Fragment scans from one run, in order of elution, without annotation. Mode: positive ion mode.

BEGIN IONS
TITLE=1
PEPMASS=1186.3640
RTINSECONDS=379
184.0741 234
758.5634 926
759.5674 363
780.5471 771
781.5428 236
782.5654 913
784.5836 490
804.5519 378
805.5549 319
806.5685 946
808.5867 999
809.5842 237
830.5627 841
831.5706 329
END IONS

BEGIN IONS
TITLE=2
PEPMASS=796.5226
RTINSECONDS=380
184.0733 609
579.5363 152
580.5372 999
607.5555 54
613.4633 23
737.4480 205
779.5638 182
784.5812 75
785.5828 41
END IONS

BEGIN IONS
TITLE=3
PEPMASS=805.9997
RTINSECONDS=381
184.0727 732
185.0772 68
622.4919 139
623.5044 43
647.5047 24
721.4748 23
746.4802 107
747.4978 66
747.5760 31
780.5543 197
781.5557 124
784.5854 616
785.5886 999
786.5898 498
END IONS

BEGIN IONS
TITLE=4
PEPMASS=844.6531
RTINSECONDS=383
184.0736 109
185.0765 27
661.5033 20
785.4965 29
785.5841 115
786.5911 999
806.5588 27
844.6445 290
END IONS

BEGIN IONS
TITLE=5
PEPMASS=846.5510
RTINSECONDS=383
184.0733 210
758.5654 141
759.5720 999
787.4647 181
788.5984 29
END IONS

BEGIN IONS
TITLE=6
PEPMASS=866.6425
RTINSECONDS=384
184.0732 103
808.5840 999
866.6359 286
END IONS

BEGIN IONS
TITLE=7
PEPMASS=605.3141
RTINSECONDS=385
117.0103 56
179.0000 9
347.1765 21
399.1495 9
427.2517 85
428.2544 234
441.2924 20
554.2939 12
570.3328 43
575.3029 326
588.3314 9
588.3505 23
588.4955 8
605.3165 999
END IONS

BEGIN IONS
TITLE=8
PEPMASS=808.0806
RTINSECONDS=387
124.9993 22
184.0730 999
185.0764 23
624.5038 62
748.4961 58
784.5839 73
785.5876 57
805.9991 33
806.5632 82
808.0703 59
END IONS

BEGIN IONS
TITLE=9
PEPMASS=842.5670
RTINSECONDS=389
184.0730 107
659.5011 54
783.4937 58
784.5842 999
842.5684 421
END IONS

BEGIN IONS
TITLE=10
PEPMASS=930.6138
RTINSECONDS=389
220.0356 11
304.0799 17
309.2820 10
341.3046 36
627.5326 432
846.5642 105
848.5374 12
876.5777 14
894.5825 65
912.5986 101
930.6058 999
END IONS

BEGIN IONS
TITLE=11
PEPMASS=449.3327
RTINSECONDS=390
59.0629 999
319.1981 22
350.3448 116
432.3925 114
END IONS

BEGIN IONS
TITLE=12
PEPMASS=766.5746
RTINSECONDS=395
184.0731 192
341.3047 36
581.5396 18
625.5182 428
766.5652 999
END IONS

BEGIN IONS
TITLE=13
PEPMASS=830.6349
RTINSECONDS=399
184.0729 140
647.5012 99
771.4896 131
772.5822 999
END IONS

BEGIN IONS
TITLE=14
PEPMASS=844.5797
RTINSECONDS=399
184.0735 52
219.1757 9
661.5154 90
760.5925 10
761.5854 81
785.5064 106
785.6006 11
786.5963 165
832.5790 16
834.5991 14
835.6102 35
836.6063 42
837.6064 14
844.5806 999
END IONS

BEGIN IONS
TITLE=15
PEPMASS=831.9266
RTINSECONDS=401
184.0737 496
185.0739 57
309.2799 25
484.3758 30
648.5087 48
744.5902 95
773.5848 239
773.6213 47
806.5792 23
810.5991 747
811.6055 999
812.6050 416
828.5320 34
829.5280 60
END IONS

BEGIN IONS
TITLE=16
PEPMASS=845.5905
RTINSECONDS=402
184.0728 167
673.5177 120
758.5675 93
761.5830 33
762.5889 133
786.5025 25
787.6040 65
797.5070 164
834.5981 999
835.5948 29
836.6000 27
837.6113 31
838.6176 30
845.5992 632
END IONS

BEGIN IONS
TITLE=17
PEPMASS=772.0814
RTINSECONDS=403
125.0022 24
146.9793 24
184.0734 725
185.0784 24
504.3571 24
577.5176 50
578.5196 36
599.5042 148
600.5069 84
723.4868 115
724.5008 148
760.5850 999
761.5888 771
772.0808 273
END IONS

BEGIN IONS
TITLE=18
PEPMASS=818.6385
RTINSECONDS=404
184.0735 211
760.5836 999
END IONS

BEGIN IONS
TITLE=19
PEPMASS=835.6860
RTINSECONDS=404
86.0983 41
125.0005 93
184.0731 999
184.9619 39
185.0755 353
524.3704 26
525.3734 32
832.9385 195
END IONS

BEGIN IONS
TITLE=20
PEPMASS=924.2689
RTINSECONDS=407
297.0826 86
341.0115 75
355.0710 275
371.0989 153
429.0927 158
445.1091 95
527.3359 76
835.5874 120
836.5969 221
837.5961 168
837.6195 163
889.2204 124
889.2323 74
924.2651 999
END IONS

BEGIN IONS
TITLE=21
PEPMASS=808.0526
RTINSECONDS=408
184.0731 590
185.0783 56
786.5999 676
787.6044 999
788.6085 519
END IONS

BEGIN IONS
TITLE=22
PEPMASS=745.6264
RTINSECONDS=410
184.0723 242
603.5347 29
604.5369 419
727.5909 10
745.6173 999
END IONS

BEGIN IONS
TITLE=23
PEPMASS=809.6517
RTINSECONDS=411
146.9819 28
184.0727 999
604.5363 59
625.5198 56
626.5193 221
649.5141 53
749.5037 75
750.5088 336
773.5107 69
786.5975 415
791.6416 33
END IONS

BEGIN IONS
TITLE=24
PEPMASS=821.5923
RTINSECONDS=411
184.0725 198
526.3308 20
649.5142 118
652.5355 34
773.5038 137
786.5960 25
808.5906 32
810.6005 999
811.6031 68
812.6144 32
813.6078 40
814.6075 22
821.5949 742
END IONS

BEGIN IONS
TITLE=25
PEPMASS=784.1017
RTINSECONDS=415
124.9992 34
184.0739 999
185.0760 100
628.5156 29
758.5380 94
760.5774 25
760.6191 25
761.5829 21
780.5654 25
END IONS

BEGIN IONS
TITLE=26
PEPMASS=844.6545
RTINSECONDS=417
184.0734 101
786.6008 999
844.6524 206
END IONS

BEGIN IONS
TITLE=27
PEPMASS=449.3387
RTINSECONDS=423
59.0627 579
407.3732 21
449.3406 999
END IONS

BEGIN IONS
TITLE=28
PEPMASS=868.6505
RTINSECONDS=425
184.0733 102
810.5988 999
868.6535 281
END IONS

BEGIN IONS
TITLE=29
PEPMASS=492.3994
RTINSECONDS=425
100.1128 29
101.1124 44
102.1275 999
251.0426 51
307.1119 41
363.1678 140
363.1855 48
381.0434 26
391.2837 60
419.2324 114
475.2809 37
475.2974 214
492.4015 385
END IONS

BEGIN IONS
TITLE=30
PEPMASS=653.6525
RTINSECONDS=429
102.1280 491
264.2683 349
265.2721 210
266.2741 91
282.2810 62
534.5259 704
535.5292 315
536.5339 833
552.5376 188
553.5224 51
554.5407 301
618.5285 39
636.5228 45
653.6494 999
END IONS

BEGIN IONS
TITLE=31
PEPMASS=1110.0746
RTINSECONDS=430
557.5320 62
558.5414 779
762.5978 57
786.5909 45
807.5892 33
811.6132 17
812.6150 174
812.6378 17
832.5897 25
834.0524 25
834.5811 59
834.6116 89
836.6285 34
1110.0686 999
END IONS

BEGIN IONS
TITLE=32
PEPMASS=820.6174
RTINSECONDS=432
184.0733 197
762.5999 999
820.6256 741
END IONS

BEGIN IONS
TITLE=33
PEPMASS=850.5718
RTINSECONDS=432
184.0729 512
185.0750 25
762.5990 153
763.6002 999
791.4958 65
847.9041 22
END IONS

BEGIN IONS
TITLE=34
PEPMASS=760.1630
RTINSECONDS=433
124.9991 38
184.0725 999
185.0751 36
492.3403 28
579.5330 147
END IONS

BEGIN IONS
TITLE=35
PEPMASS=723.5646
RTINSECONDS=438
580.5388 242
581.5394 181
582.5428 999
723.5623 790
END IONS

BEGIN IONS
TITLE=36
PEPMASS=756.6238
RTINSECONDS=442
184.0724 121
236.2364 36
264.2686 192
483.3656 35
558.5560 109
576.5726 418
594.5781 61
613.5596 72
614.5582 129
615.5596 999
721.6011 37
738.6238 816
END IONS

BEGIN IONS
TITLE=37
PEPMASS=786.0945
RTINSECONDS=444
86.0964 22
124.9998 24
184.0731 999
580.5228 21
580.5438 22
602.5178 70
725.5059 30
726.5105 102
727.4941 22
762.5875 21
783.1306 26
784.5787 46
END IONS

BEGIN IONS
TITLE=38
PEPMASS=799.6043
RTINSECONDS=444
149.0224 22
184.0735 999
391.2855 61
392.2877 51
627.5262 43
751.5222 77
781.6569 44
788.6135 643
END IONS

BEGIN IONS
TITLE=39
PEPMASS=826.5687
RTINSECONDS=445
162.9564 51
184.0732 999
605.5554 74
767.4929 983
END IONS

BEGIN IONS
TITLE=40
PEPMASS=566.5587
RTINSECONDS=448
59.0619 32
223.0979 40
236.2390 45
252.2698 57
264.2694 522
278.2775 51
282.2797 91
493.3875 116
530.5249 96
530.5474 28
548.5410 999
549.4561 50
549.5033 32
549.5576 24
END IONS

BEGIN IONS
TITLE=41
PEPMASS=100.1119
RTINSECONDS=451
53.0397 26
55.0572 999
83.0875 673
100.1145 811
END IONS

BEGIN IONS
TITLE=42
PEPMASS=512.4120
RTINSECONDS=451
89.0620 56
133.0881 92
177.1112 56
221.1376 30
256.2602 87
274.2786 19
283.1874 11
283.2652 162
327.2013 391
397.2911 14
430.2379 14
495.3739 58
495.3988 18
512.4163 999
END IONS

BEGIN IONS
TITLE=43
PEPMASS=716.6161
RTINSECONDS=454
100.1119 337
184.0689 97
337.2712 81
356.9785 166
369.3521 105
384.9981 97
445.1920 93
575.5161 145
601.5545 81
609.2397 216
609.2643 131
615.4980 999
672.4446 85
699.4669 232
END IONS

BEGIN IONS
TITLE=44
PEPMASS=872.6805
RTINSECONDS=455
184.0729 81
309.2771 71
785.5685 38
785.6207 41
813.4784 53
814.6308 999
821.6472 23
END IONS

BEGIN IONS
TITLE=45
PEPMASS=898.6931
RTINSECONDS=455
184.0734 151
575.4974 25
602.4248 23
715.5507 31
779.5510 25
810.5820 75
811.6020 999
813.5984 28
815.6381 27
816.5884 33
839.5492 39
839.5731 26
840.6473 728
881.6795 50
END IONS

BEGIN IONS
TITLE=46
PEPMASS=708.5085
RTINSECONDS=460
88.1128 13
439.1985 28
495.2670 111
551.3286 123
607.3889 182
663.4527 391
667.2307 22
708.5080 999
END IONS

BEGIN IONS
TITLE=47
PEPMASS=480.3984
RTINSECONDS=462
72.0591 22
88.1132 999
89.1170 330
90.1185 30
339.2899 71
372.9648 99
462.2710 110
END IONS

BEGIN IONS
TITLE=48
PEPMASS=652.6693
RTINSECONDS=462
88.1142 339
297.2800 569
310.3079 73
311.2935 856
635.6249 105
652.6744 999
END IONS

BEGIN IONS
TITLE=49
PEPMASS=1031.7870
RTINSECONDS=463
413.2705 119
641.5125 999
835.6257 24
835.6808 39
836.6687 29
1031.7738 165
END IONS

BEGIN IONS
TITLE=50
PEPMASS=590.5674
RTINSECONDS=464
89.0618 19
133.0873 47
151.0980 5
177.1102 13
195.1224 182
200.2377 30
310.3123 36
377.3226 16
391.3120 12
391.3362 14
430.3568 10
430.3905 6
573.3870 16
590.5701 999
END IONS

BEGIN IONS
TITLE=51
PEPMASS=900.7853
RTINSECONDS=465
184.0732 117
813.6859 999
842.6561 28
900.7847 131
END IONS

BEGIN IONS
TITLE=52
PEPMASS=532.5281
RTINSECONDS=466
55.0203 44
89.0102 32
89.0602 40
133.0854 35
143.0164 292
151.0961 178
161.0246 50
329.2123 458
333.2997 42
347.2195 42
403.2354 47
515.3549 138
515.4130 999
532.5295 472
END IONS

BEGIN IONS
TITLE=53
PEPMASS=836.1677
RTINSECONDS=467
184.0736 23
612.6058 21
652.5988 760
653.6031 69
776.5917 999
777.5959 149
836.1652 181
END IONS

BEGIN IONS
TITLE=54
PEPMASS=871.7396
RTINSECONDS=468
184.0738 167
812.5738 26
813.6837 999
871.7383 214
END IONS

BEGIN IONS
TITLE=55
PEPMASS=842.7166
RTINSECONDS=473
184.0732 212
575.4976 43
604.6000 30
604.6183 49
662.6411 43
680.6526 86
766.6387 36
766.6655 30
783.4554 28
783.5541 53
784.5742 239
784.6623 30
824.7048 84
842.7103 999
END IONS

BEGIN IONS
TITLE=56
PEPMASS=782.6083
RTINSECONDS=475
184.0722 365
599.4970 40
641.5829 999
723.4903 68
END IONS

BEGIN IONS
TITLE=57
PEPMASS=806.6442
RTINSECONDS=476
184.0730 559
387.2869 82
414.2675 63
420.3257 44
533.3801 34
577.5082 27
623.4917 89
665.5880 121
747.4858 60
748.6226 29
806.6459 999
END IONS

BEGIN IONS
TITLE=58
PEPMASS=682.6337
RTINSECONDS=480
59.0623 47
88.1125 175
100.1124 32
203.1860 27
280.3027 26
369.3576 62
496.2658 43
497.2635 68
553.3311 67
609.4030 219
664.5972 39
664.6268 49
665.4572 710
682.6260 999
END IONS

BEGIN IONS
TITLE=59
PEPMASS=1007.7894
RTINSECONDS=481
413.2672 547
617.5136 999
801.6740 45
947.6375 79
1007.7756 703
END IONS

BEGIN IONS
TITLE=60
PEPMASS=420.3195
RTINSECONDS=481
88.1166 67
145.1051 40
150.0289 112
162.9467 228
184.0709 34
281.0105 56
301.2039 72
313.0073 148
325.0434 315
381.7716 65
385.1448 49
403.1501 50
411.3104 99
420.3196 999
END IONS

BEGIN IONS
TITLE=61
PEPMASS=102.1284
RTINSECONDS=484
58.0689 43
60.0477 454
60.0844 422
74.0987 23
102.1297 999
END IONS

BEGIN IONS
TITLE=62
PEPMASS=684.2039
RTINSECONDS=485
147.0649 12
207.0332 24
221.0836 51
266.9998 23
281.0497 33
295.1029 12
324.9856 8
341.0171 184
355.0683 122
400.9852 26
429.0882 272
489.0540 9
651.1387 9
684.2018 999
END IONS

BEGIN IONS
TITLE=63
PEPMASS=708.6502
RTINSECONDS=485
88.0827 12
88.1130 365
262.2582 14
409.3310 13
439.2081 41
495.2580 44
591.6065 21
593.5477 27
607.3834 85
663.4288 44
663.4567 161
691.4566 17
691.4874 52
708.6434 999
END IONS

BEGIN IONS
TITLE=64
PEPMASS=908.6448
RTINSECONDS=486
575.4977 17
640.6006 50
764.5934 102
783.3006 12
813.3414 11
813.3671 19
823.6645 450
848.5740 30
850.6733 62
855.7499 11
873.6860 14
873.7429 14
905.7216 13
908.6415 999
END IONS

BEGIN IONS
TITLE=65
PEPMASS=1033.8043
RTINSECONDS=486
413.2659 250
643.5238 999
1033.8007 477
END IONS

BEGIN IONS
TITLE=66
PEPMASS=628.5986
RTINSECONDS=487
252.2734 22
262.2523 139
264.2682 102
280.2663 27
282.2813 21
328.2958 19
383.3215 27
411.3470 58
439.3738 39
467.4050 20
593.5325 80
598.6010 24
610.5936 61
628.5972 999
END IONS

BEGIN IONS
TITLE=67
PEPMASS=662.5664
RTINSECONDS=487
203.1740 74
234.1479 79
269.2286 110
287.2412 190
309.2846 91
339.2858 162
341.2819 57
341.3055 949
361.2697 147
627.5294 999
644.5915 77
644.6341 223
645.5214 79
645.5451 700
END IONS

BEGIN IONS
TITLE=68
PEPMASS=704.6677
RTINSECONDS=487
59.0631 60
184.0703 44
313.2314 9
369.3528 14
370.3530 24
628.5928 32
704.6680 999
END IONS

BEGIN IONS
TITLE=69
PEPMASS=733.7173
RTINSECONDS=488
88.1128 205
184.0761 58
313.2764 45
314.2747 23
421.3340 62
547.3274 97
548.3457 74
553.4570 22
592.5994 60
616.5966 87
628.6000 100
628.6229 44
646.6088 32
733.7144 999
END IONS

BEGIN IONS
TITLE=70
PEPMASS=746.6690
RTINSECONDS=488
100.1134 164
184.0716 196
282.2815 34
578.5191 30
605.5933 38
611.6084 23
629.5825 66
629.6078 69
647.6188 100
686.4219 49
686.5095 114
686.6605 33
688.6239 25
746.6634 999
END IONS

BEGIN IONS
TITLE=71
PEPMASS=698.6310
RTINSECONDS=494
88.1129 293
295.2343 17
369.3419 27
397.2821 24
425.3167 18
579.5239 83
581.5621 21
583.5534 48
638.1485 22
653.6215 17
680.6265 23
680.6660 23
681.4874 26
698.6305 999
END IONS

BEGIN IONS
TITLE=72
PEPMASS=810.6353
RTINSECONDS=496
184.0731 999
669.6165 809
751.5224 66
END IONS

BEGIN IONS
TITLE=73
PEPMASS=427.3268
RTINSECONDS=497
59.0619 12
100.1130 15
118.9196 13
139.1084 27
162.9480 108
180.9566 18
185.1168 80
222.0244 38
264.2693 119
315.2562 12
340.2303 18
406.3288 14
418.3216 205
427.3273 999
END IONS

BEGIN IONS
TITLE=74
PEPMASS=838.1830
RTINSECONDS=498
654.6150 648
655.6194 86
778.6076 999
779.6115 177
838.1865 166
END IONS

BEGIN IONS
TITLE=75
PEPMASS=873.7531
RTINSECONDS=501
184.0734 157
786.5988 185
815.6981 999
END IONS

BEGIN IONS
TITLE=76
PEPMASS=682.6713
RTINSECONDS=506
59.0624 105
496.2818 11
497.2836 19
552.3286 17
553.3327 23
600.4695 10
605.6055 83
606.5958 19
609.3995 35
623.6084 32
664.6309 29
664.6661 31
665.4574 225
682.6671 999
END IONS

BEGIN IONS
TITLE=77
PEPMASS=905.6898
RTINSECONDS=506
575.5033 46
576.5031 69
589.4794 36
590.4825 72
592.5029 19
613.4825 41
614.4833 80
632.5018 21
745.5924 17
746.5992 92
852.7136 45
870.7258 212
888.7387 37
905.6792 999
END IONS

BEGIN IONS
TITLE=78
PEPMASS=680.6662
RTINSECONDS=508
59.0636 63
369.3479 26
381.2986 35
439.2021 19
495.2681 177
512.2482 22
551.3221 197
565.5132 23
603.5372 36
604.5940 22
607.3878 188
662.6533 55
663.4534 926
680.6647 999
END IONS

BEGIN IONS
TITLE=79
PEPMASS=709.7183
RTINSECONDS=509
59.0647 9
88.1132 191
264.2738 27
552.3190 11
604.5973 175
608.4026 11
622.6070 17
622.6202 26
632.6346 6
664.4479 32
674.5897 24
709.7168 999
END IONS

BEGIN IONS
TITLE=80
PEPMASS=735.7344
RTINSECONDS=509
88.1139 244
184.0718 6
262.2536 7
264.2687 22
612.5968 10
618.6177 5
630.6216 124
636.6234 10
648.6277 62
718.5469 15
735.7323 999
END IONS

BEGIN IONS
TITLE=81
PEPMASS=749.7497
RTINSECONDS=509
100.1155 87
102.1295 308
264.2704 41
265.2768 55
370.3474 61
430.3301 93
608.6254 42
614.6123 63
630.6110 75
631.6179 80
632.6249 311
650.6368 190
689.5240 45
749.7417 999
END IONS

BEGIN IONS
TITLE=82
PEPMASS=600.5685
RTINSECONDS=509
89.0615 71
121.0664 59
133.0852 83
177.1117 75
327.2060 40
383.3212 112
411.3530 44
415.2565 603
439.3838 113
565.5323 73
565.5631 63
583.4457 57
583.5620 58
600.5750 999
END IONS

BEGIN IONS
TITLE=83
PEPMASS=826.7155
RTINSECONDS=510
264.2677 188
282.2777 22
628.6372 130
630.6497 24
646.6505 431
664.6585 46
808.7015 999
826.7076 604
END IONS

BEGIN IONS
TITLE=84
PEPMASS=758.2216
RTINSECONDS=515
147.0646 16
184.0740 12
207.0319 14
221.0841 30
266.9985 8
281.0509 150
295.1028 8
326.9671 12
341.0180 68
355.0697 50
415.0359 49
429.0884 83
503.1068 123
758.2217 999
END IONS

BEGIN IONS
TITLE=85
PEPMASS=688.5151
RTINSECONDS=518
89.0599 15
133.0849 37
177.1128 19
309.1864 11
311.2943 24
369.3619 16
397.2238 15
503.3051 136
653.4459 8
670.5920 7
670.6184 12
671.5103 29
671.5949 15
688.5192 999
END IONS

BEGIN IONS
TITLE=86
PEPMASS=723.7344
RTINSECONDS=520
88.1134 295
264.2684 33
282.2787 7
369.3514 77
370.3548 93
600.6069 15
608.5669 7
618.6174 168
636.6284 65
663.4550 21
688.5648 10
706.5040 23
721.4294 6
723.7332 999
END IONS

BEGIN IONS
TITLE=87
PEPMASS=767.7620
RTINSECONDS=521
88.1140 68
132.1383 271
318.2984 26
578.5184 27
632.6409 28
632.6609 20
650.6459 327
659.5951 29
661.5458 37
666.5777 37
668.6581 999
685.6370 70
707.5844 26
767.7608 479
END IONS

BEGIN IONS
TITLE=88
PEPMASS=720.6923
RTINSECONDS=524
161.1332 47
243.2094 38
317.2148 117
335.2239 143
369.3516 999
423.3748 48
454.4295 37
573.4870 38
579.5352 724
685.5571 64
703.4839 86
703.5557 150
703.5852 54
720.6874 534
END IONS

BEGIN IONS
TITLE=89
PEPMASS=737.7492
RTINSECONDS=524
59.0644 45
88.1127 198
179.0014 61
579.5336 424
618.6031 84
620.6317 52
632.6033 53
632.6313 99
638.6432 62
702.5670 299
702.6054 47
720.5236 75
720.5766 132
737.7476 999
END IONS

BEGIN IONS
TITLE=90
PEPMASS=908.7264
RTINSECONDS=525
563.4584 16
589.4783 33
591.4943 18
593.5134 19
595.4603 14
597.4851 51
599.5044 78
611.4647 101
613.4822 58
617.5079 26
873.7014 41
873.7420 46
891.7038 247
908.7143 999
END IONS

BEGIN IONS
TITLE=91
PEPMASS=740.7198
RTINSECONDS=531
88.1142 601
89.1165 152
102.1268 211
264.2739 185
350.3314 265
350.3445 113
361.2789 130
551.4970 214
556.5076 107
599.5294 260
607.5582 112
635.6456 611
653.6571 194
740.7120 999
END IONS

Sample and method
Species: Rattus norvegicus
Method: RP LC-QTOF
Material: plasma
Time: 126 week of age
Strain: low capacity runner (LCR)
Treatment: untrained control
Sex: Male
Title: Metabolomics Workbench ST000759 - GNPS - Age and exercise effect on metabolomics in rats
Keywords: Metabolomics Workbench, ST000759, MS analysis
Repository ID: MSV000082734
